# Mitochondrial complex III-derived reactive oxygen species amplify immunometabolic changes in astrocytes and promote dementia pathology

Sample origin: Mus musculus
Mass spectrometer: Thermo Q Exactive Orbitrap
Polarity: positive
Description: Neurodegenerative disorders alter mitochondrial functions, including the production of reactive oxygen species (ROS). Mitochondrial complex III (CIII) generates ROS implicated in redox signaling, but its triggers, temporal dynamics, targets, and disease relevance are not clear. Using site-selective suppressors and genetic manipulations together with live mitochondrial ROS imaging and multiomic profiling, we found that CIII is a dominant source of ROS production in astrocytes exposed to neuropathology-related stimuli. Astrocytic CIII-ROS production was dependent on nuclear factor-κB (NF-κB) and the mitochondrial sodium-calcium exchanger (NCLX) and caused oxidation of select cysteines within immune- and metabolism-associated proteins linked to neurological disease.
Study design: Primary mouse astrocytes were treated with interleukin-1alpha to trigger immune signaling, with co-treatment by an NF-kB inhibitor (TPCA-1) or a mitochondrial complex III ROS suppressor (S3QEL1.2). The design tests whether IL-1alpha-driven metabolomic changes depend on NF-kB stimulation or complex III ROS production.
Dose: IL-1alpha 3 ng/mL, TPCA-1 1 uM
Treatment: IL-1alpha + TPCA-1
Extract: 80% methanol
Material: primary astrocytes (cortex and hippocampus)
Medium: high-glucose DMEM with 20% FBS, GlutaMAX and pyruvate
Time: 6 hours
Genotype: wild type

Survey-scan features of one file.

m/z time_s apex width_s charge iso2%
144.927 87 3.0e4 70 - -
128.953 95 1.3e5 69 - -
569.384 100 8.5e4 8 - -
83.062 100 3.7e4 5 - -
569.363 102 2.1e5 6 1 -
576.465 102 1.8e5 10 1 -
361.273 102 1.2e5 8 - -
413.265 102 8.2e4 9 - -
862.557 102 7.8e4 11 1 -
90.064 102 7.4e4 10 - -
592.459 102 7.0e4 5 - -
886.556 102 6.8e4 11 - -
387.289 102 6.7e4 10 - -
605.456 102 5.4e4 7 - -
637.304 102 5.0e4 10 - -
634.539 102 4.8e4 8 - -
385.273 102 4.2e4 6 - -
884.541 102 3.4e4 5 - -
389.305 102 3.0e4 5 - -
492.323 103 2.9e5 11 1 -
654.331 103 2.5e5 12 1 -
934.638 103 2.4e5 9 1 22
660.555 103 1.9e5 10 1 -
674.462 103 1.6e5 7 1 -
758.220 103 1.2e5 8 - -
950.633 103 9.4e4 5 1 -
604.496 103 8.2e4 7 - -
860.542 103 7.4e4 7 - -
339.289 103 6.9e4 9 - -
464.372 103 6.6e4 11 - -
772.524 103 5.1e4 7 - -
228.196 103 4.2e4 4 - -
721.506 104 3.9e5 11 1 24
190.050 104 3.8e5 12 - -
662.570 104 2.5e5 13 1 -
882.598 104 1.5e5 11 - -
279.159 104 1.5e5 11 - -
475.296 104 1.3e5 9 1 -
538.518 104 1.1e5 7 - -
760.219 104 9.3e4 5 - -
864.573 104 7.1e4 10 1 -
798.537 104 6.4e4 6 - -
436.341 104 5.2e4 7 - -
157.667 104 5.1e4 7 - -
818.603 105 3.2e5 12 1 -
822.598 105 3.1e5 12 1 -
449.336 105 2.7e5 11 1 -
778.536 105 2.6e5 13 1 -
824.612 105 2.0e5 10 - -
884.613 105 2.0e5 11 1 -
854.567 105 1.9e5 12 1 -
818.566 105 1.2e5 13 1 -
781.591 105 1.1e5 13 - -
684.202 105 1.1e5 9 1 -
800.613 105 1.0e5 12 - -
526.431 105 1.0e5 12 - -
816.586 105 9.9e4 11 1 -
738.541 105 9.6e4 6 - -
881.585 105 7.8e4 6 - -
87.510 105 7.7e4 11 - -
133.063 105 7.1e4 8 - -
807.601 105 3.8e4 6 - -
85.169 105 3.6e4 7 - -
81.168 105 3.3e4 7 - -
157.664 105 3.2e4 5 - -
496.420 105 3.1e4 11 - -
92.507 105 2.9e4 5 - -
84.619 107 3.8e5 13 - -
856.582 107 3.6e5 13 1 -
728.521 107 3.5e5 14 1 -
90.065 107 3.3e5 11 - -
84.506 107 3.3e5 6 - -
820.618 107 3.2e5 12 1 -
860.613 107 2.8e5 12 1 -
89.953 107 2.8e5 12 - -
790.570 107 2.6e5 10 1 -
87.062 107 2.4e5 11 - -
820.582 107 2.2e5 11 1 -
86.949 107 2.1e5 12 - -
89.840 107 2.0e5 12 - -
716.557 107 1.8e5 13 - -
822.633 107 1.8e5 13 1 -
90.177 107 1.8e5 13 - -
89.617 107 1.8e5 12 - -
87.399 107 1.7e5 11 - -
84.618 107 1.5e5 13 - -
862.629 107 1.3e5 16 1 -
89.951 107 1.1e5 13 - -
759.221 107 1.0e5 9 - -
886.627 107 1.0e5 13 1 -
92.732 107 9.6e4 11 - -
87.061 107 9.3e4 11 - -
89.729 107 9.0e4 10 - -
86.727 107 8.5e4 11 - -
880.583 107 8.3e4 10 - -
738.505 107 8.0e4 16 - -
92.956 107 7.8e4 6 - -
556.441 107 7.4e4 7 - -
78.502 107 7.2e4 6 - -
89.616 107 7.1e4 11 - -
85.393 107 7.0e4 13 - -
81.169 107 6.8e4 12 - -
772.618 107 6.6e4 13 - -
90.175 107 6.5e4 12 - -
742.571 107 6.2e4 12 - -
695.357 107 6.2e4 12 - -
196.008 107 4.9e4 8 - -
192.864 107 4.9e4 10 - -
90.289 107 4.4e4 7 - -
83.392 107 4.1e4 12 - -
614.483 107 3.9e4 14 - -
88.284 107 3.1e4 5 - -
81.393 108 4.0e5 13 - -
746.603 108 3.7e5 16 1 -
840.573 108 3.4e5 22 1 -
744.588 108 3.1e5 12 1 -
718.572 108 3.0e5 14 1 25
905.592 108 2.6e5 17 1 -
84.284 108 2.1e5 11 - -
81.617 108 2.0e5 6 - -
813.547 108 2.0e5 18 - -
81.505 108 1.7e5 12 - -
184.073 108 1.6e5 16 - -
81.392 108 1.4e5 14 - -
740.556 108 1.4e5 8 1 -
887.562 108 1.2e5 14 1 -
702.538 108 1.2e5 13 - -
716.521 108 1.1e5 18 1 -
399.250 108 1.0e5 12 - -
394.352 108 1.0e5 13 - -
84.731 108 8.7e4 13 - -
84.283 108 8.2e4 13 - -
81.616 108 7.7e4 20 - -
693.524 108 7.6e4 7 - -
828.549 108 7.6e4 22 - -
87.397 108 7.0e4 12 - -
512.415 108 6.9e4 11 - -
92.508 108 6.5e4 6 - -
350.326 108 6.4e4 11 - -
859.529 108 6.1e4 11 - -
81.504 108 6.0e4 14 - -
87.173 108 4.3e4 10 - -
186.592 108 3.2e4 10 - -
88.288 108 3.0e4 8 - -
742.535 109 2.7e5 14 1 -
902.573 109 2.4e5 16 1 -
780.587 109 2.0e5 19 - -
627.534 109 1.9e5 18 - -
115.123 109 1.2e5 40 - -
438.378 109 1.2e5 16 - -
482.404 109 1.1e5 14 - -
728.557 109 1.1e5 17 1 -
448.362 109 9.1e4 16 - -
883.601 109 8.7e4 10 - -
762.503 109 8.1e4 11 - -
424.362 109 7.3e4 16 - -
196.004 109 3.4e4 8 - -
408.368 109 3.4e4 8 - -
748.578 110 3.0e5 13 1 -
678.505 110 1.8e5 12 - -
840.640 110 1.0e5 18 - -
625.518 110 1.0e5 8 - -
760.641 110 9.7e4 8 - -
468.389 110 9.6e4 12 - -
329.153 110 6.1e4 12 - -
87.622 110 5.5e4 14 - -
726.504 110 4.2e4 16 - -
82.951 110 3.0e4 10 - -
729.589 111 3.9e5 16 1 -
812.545 111 3.8e5 19 - -
81.617 111 2.0e5 11 - -
811.666 111 1.8e5 13 - -
737.578 111 1.6e5 12 - -
486.345 111 1.4e5 19 - -
814.555 111 1.2e5 12 - -
866.635 111 1.1e5 12 1 -
876.557 111 1.1e5 16 1 26
819.640 111 1.0e5 11 - -
785.649 111 1.0e5 18 - -
680.520 111 9.9e4 13 1 -
81.729 111 9.2e4 17 - -
840.620 111 8.4e4 20 - -
486.305 111 8.4e4 11 - -
717.558 111 7.7e4 17 - -
664.526 111 6.6e4 6 - -
610.183 111 6.5e4 10 - -
802.534 111 5.5e4 12 - -
81.728 111 3.8e4 13 - -
813.681 113 3.7e5 22 - -
387.192 113 1.8e5 18 - -
692.521 113 1.5e5 13 - -
694.536 113 1.1e5 14 - -
628.537 113 9.4e4 16 - -
717.589 113 8.9e4 17 - -
757.620 113 8.5e4 18 - -
834.526 113 7.9e4 18 - -
706.586 113 7.2e4 20 - -
784.511 113 6.7e4 11 - -
930.604 113 6.6e4 5 - -
755.573 113 6.3e4 17 - -
